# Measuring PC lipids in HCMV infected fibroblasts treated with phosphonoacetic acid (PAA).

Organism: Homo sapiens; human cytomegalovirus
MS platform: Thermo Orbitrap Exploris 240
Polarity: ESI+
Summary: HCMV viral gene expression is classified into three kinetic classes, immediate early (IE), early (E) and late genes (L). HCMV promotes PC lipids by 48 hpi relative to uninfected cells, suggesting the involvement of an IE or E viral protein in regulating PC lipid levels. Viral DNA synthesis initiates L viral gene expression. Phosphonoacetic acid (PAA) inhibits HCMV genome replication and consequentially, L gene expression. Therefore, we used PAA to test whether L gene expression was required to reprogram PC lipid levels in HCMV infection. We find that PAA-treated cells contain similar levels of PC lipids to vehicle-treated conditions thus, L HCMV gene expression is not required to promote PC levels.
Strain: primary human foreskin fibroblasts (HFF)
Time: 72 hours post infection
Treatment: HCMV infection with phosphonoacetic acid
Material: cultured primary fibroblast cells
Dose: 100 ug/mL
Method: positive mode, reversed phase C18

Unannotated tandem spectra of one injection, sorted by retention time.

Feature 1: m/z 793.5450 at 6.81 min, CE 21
725.5559[100]|793.5471[72]|666.4825[67]|542.4900[34]|184.0732[22]|726.5576[7]|86.0966[6]|604.5395[4]|667.4875[4]|185.0767[3]

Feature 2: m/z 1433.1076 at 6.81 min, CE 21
184.0732[100]|1433.1044[84]|730.5379[14]|703.5743[9]|725.5558[5]|666.4804[4]

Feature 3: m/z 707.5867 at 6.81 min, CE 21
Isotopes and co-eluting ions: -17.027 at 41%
184.0732[100]|707.5865[56]|186.0776[39]|185.0769[35]|187.0812[9]

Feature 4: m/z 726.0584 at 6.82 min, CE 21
666.4827[100]|542.4903[80]|667.4869[33]|543.4935[26]|86.0965[14]|146.9818[10]

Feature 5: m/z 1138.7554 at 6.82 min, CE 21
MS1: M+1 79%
1138.7538[100]|563.2270[36]|731.4144[28]|675.3521[24]|619.2894[20]|729.2896[17]|843.5401[10]|787.4770[10]|219.1742[7]|785.3512[7]|725.5570[6]|732.4178[4]|841.4138[3]|415.1738[3]|666.4816[3]|564.2293[3]|726.5601[3]|527.2993[3]|542.4902[2]|788.4792[2]|620.2942[2]|899.5999[2]

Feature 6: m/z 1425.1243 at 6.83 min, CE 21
725.5563[100]|666.4826[50]|1425.1158[35]|542.4904[24]|726.5609[12]|184.0736[11]|1073.8323[6]|667.4865[5]|543.4925[4]|1074.3352[3]|741.5314[3]

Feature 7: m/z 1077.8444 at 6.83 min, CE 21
725.5566[100]|726.5601[70]|666.4830[46]|667.4866[30]|542.4907[20]|1077.8420[16]|727.5645[14]|543.4934[11]|668.4903[6]

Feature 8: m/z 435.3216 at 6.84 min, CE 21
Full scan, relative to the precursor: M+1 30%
435.3270[100]|329.8108[34]|65.8864[33]|254.9430[32]|94.9235[29]|384.4185[28]|96.9332[27]

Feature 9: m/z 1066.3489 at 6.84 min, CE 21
1066.3424[100]|725.5568[39]|184.0735[32]|726.5612[24]|703.5766[14]|666.4842[14]|715.0598[12]|714.5594[12]|849.5316[12]|542.4897[10]|502.4968[8]|927.0703[8]|310.1237[7]|695.4440[7]|350.9188[7]|185.8218[7]|883.5955[7]|462.8830[6]|679.1097[6]|253.0862[6]|406.0012[6]|671.8818[6]

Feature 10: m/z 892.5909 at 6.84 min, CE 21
725.5594[100]|615.5352[97]|542.4915[62]|666.4848[56]|740.5156[48]|726.5588[45]|667.4873[44]|305.8071[34]|292.6896[32]|502.0441[32]|373.3510[32]|479.0672[31]

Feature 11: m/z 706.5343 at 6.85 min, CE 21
184.0732[100]|706.5242[41]|185.0769[15]|186.0777[10]

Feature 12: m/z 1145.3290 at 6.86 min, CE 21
725.5562[100]|666.4830[53]|726.5605[39]|542.4899[23]|667.4866[19]|1145.3159[15]|727.5623[7]|543.4938[6]|184.0732[3]

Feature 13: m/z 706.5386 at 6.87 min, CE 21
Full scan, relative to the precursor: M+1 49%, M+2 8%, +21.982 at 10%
184.0733[100]|706.5328[63]|185.0771[6]|186.0778[4]

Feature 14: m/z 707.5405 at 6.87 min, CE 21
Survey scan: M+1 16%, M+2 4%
184.0732[100]|707.5391[83]|185.0769[16]

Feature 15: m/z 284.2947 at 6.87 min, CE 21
284.2947[100]|284.0564[1]

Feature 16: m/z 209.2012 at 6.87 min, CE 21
209.2010[100]|149.0233[5]|127.1227[1]

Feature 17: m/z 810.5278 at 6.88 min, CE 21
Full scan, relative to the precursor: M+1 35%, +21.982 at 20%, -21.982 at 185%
810.5262[100]|207.9981[52]|184.0733[45]|725.5561[34]|666.4825[31]|625.5170[24]|542.4893[17]|603.5336[13]|86.0966[4]|752.5194[4]|669.4841[3]|120.9661[3]|693.4448[2]|723.4910[2]|569.4534[2]|667.4866[2]|146.9821[2]|726.5606[2]

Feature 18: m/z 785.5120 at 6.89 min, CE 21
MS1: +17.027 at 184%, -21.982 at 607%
785.5118[100]|207.9982[62]|184.0733[13]|578.5214[13]|725.5549[12]|600.5029[10]|666.4841[10]|209.0022[7]|542.4897[5]|698.4784[4]|120.9660[4]|667.4826[3]|727.5619[3]|601.5178[3]|339.2899[2]|668.4869[2]|86.0965[2]|185.0763[2]

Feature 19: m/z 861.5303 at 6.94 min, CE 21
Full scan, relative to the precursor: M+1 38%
725.5562[100]|861.5359[99]|666.4828[80]|542.4907[43]|283.0183[13]|146.9821[5]|603.5370[4]|726.5613[4]|667.4890[3]|579.5349[3]

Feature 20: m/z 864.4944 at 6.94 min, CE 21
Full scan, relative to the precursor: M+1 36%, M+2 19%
864.4948[100]|728.5186[94]|669.4454[37]|545.4536[26]|146.9818[20]|523.4717[12]|729.5233[6]

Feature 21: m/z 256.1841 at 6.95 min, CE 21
256.1841[100]|194.0092[7]

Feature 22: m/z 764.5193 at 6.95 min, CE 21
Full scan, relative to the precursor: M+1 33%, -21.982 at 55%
623.5029[100]|764.5151[97]|102.1277[55]|579.5250[40]|339.2895[17]|578.5234[10]|184.0735[10]|337.2740[7]|624.5048[6]|577.5203[5]|95.0857[4]

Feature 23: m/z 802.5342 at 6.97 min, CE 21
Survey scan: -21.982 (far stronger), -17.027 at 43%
184.0732[100]|185.0768[12]|720.4624[9]

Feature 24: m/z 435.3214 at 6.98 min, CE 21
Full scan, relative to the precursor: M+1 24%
435.3256[100]|50.8837[5]|50.3862[5]|192.6124[5]|123.5974[5]|169.3098[5]|88.7030[5]|74.3290[4]|110.8036[4]|73.0713[4]|84.4544[4]|115.7044[4]

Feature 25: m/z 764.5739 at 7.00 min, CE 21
623.5032[100]|102.1277[56]|579.5256[28]|184.0733[19]|624.5067[12]|339.2893[9]|578.5214[7]|337.2747[5]|577.5187[4]|81.0700[4]|95.0857[4]

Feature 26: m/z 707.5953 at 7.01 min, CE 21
184.0732[100]|185.0769[17]

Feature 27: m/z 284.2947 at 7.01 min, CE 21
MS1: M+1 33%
284.2946[100]|284.0565[1]

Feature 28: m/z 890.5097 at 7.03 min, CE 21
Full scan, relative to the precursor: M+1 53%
890.5084[100]|754.5352[96]|630.5529[66]|695.4615[36]|571.4690[33]|146.9817[18]|629.5498[17]|341.3048[11]|549.4873[9]|342.3085[7]|755.5392[6]

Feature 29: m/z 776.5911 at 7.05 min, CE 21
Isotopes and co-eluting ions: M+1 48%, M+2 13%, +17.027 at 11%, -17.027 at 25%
591.5342[100]|184.0733[46]|592.5392[5]|522.2593[3]

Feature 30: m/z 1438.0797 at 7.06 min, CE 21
184.0733[100]|1438.0873[100]|732.5536[18]|706.5370[16]|733.5550[3]

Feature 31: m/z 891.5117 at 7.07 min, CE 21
891.5140[100]|755.5381[87]|631.5586[41]|696.4650[33]|572.4724[27]|146.9817[18]|630.5526[14]|754.5357[10]|550.4902[8]|629.5505[7]|571.4691[7]|695.4613[7]|342.3083[4]|341.3050[4]

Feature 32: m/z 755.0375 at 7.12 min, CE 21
695.4615[100]|571.4691[95]|146.9817[87]|572.4730[39]|549.4872[37]|696.4651[37]|86.0964[26]|550.4899[12]|203.0853[8]|184.0731[6]|439.2228[4]|695.3831[3]

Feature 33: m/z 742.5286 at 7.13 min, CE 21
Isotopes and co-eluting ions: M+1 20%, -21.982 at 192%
742.5296[100]|601.5098[86]|600.5064[14]|314.2771[10]|313.2739[9]|599.5026[8]|184.0735[6]|315.2798[5]|146.9818[5]|683.4630[4]|559.4677[4]

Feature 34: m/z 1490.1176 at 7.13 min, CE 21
1490.1135[100]|184.0732[91]|732.5536[17]|758.5693[17]|1198.7969[3]

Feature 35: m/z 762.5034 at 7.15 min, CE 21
577.5186[100]|762.5089[88]|184.0733[42]|621.4845[37]|719.4613[15]|164.0082[14]|186.0776[7]|185.0769[6]|599.5036[5]|120.9659[5]|578.5181[3]

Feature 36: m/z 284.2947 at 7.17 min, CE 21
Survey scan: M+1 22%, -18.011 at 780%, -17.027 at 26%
284.2946[100]|284.0561[1]

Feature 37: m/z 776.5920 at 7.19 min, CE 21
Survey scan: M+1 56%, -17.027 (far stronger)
591.5343[100]|184.0734[36]|203.0854[11]|592.5367[5]|577.5153[4]|605.5519[4]

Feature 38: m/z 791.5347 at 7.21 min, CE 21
606.5531[100]|650.5216[41]|605.5499[12]|649.5190[3]

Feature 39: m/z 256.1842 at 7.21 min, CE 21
256.1841[100]|194.0093[7]|88.0757[1]

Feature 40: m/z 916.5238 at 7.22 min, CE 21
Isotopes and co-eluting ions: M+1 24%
916.5262[100]|780.5509[89]|597.4844[39]|721.4772[38]|146.9818[17]|575.5034[9]|781.5548[7]

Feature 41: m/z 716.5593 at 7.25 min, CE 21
184.0732[100]|716.5657[62]|575.5031[60]|576.5071[3]

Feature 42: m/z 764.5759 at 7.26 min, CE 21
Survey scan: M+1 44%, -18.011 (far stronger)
102.1277[100]|184.0733[47]|764.5710[42]|623.5007[28]|164.0082[17]|579.5312[17]|721.4772[9]|601.5173[9]|120.9661[5]

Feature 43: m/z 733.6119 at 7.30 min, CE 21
184.0732[100]|185.0769[13]

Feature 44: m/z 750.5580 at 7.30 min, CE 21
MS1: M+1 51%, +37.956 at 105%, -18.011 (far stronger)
88.1120[100]|184.0733[24]|386.2770[8]|185.0766[7]|186.0777[6]|387.2800[5]|607.3929[3]

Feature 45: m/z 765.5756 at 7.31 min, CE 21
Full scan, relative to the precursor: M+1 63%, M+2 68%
625.5186[100]|102.1277[96]|765.5765[37]|184.0734[32]|339.2896[19]|624.5045[13]|103.1311[12]|164.0084[10]|580.5359[6]|722.4821[6]|602.5225[4]

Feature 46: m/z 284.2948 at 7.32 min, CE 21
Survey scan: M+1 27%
284.2946[100]|102.0912[1]

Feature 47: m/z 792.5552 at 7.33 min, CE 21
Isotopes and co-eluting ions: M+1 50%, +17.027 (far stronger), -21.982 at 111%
651.5340[100]|792.5577[99]|607.5563[71]|184.0733[33]|606.5534[17]|605.5495[11]|652.5362[5]|95.0855[4]|203.0850[3]

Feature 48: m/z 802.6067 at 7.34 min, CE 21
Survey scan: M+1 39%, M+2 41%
413.2657[100]|617.5497[91]|184.0733[78]|505.2323[78]|548.2742[72]|770.5052[48]|407.2545[24]|164.0081[24]|727.4649[20]|120.9660[14]|102.1277[12]|386.2423[12]|603.5294[12]|768.5466[10]|629.4897[10]|661.5063[10]|628.7168[9]|214.8972[8]|603.5879[8]|571.5228[8]|225.8399[8]|135.8559[8]

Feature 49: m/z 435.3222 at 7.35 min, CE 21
435.3259[100]|221.7455[16]|58.9089[16]|77.9767[14]

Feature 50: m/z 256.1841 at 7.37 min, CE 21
256.1841[100]|194.0092[7]|203.0849[2]

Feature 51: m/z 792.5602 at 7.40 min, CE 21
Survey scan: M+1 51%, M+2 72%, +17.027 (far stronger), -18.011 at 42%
184.0733[100]|607.5566[67]|651.5339[47]|606.5532[15]|605.5499[9]|652.5385[3]

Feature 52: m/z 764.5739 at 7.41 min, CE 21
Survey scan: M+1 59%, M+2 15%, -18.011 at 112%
102.1277[100]|764.5748[39]

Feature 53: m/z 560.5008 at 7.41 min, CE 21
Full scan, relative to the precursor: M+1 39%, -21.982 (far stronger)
560.5005[100]

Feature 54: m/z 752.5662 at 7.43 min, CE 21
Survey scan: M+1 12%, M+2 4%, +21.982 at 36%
88.1120[100]|752.5641[91]|89.1154[24]

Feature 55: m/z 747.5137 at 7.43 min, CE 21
184.0731[100]|185.0768[13]|747.5074[9]|704.4694[5]

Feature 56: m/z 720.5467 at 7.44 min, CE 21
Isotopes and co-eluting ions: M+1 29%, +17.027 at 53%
579.5253[100]|184.0733[77]|720.5414[70]|578.5223[16]|185.0771[10]|577.5193[9]|186.0778[5]

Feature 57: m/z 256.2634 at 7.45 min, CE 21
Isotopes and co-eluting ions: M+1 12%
256.2633[100]|194.0092[4]|88.0757[1]

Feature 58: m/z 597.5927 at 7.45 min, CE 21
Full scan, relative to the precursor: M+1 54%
538.5350[100]|413.2930[63]|246.8111[63]|264.2680[57]|69.9034[55]|236.8800[50]

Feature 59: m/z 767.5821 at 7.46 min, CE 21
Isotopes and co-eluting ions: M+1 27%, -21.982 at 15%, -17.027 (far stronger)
767.5795[100]|184.0731[93]|102.1276[35]|627.5336[15]|103.1309[12]|185.0769[11]|626.5208[7]

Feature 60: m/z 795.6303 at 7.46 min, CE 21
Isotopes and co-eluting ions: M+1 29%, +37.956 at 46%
184.0732[100]|795.6396[64]|185.0769[9]|612.5042[6]|736.4966[5]|146.9817[3]

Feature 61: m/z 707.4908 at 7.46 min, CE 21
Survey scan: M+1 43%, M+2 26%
184.0733[100]|707.4894[76]|185.0769[16]|566.5205[5]|663.4512[4]

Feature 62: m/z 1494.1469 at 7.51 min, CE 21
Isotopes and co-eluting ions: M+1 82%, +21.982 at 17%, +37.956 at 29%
1494.1443[100]|184.0732[90]|734.5690[17]|760.5848[16]|603.5343[8]

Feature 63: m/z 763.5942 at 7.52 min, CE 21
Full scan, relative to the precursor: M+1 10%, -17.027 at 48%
184.0733[100]|625.5165[11]|164.0083[8]|102.1277[7]|723.4931[6]|603.5346[5]
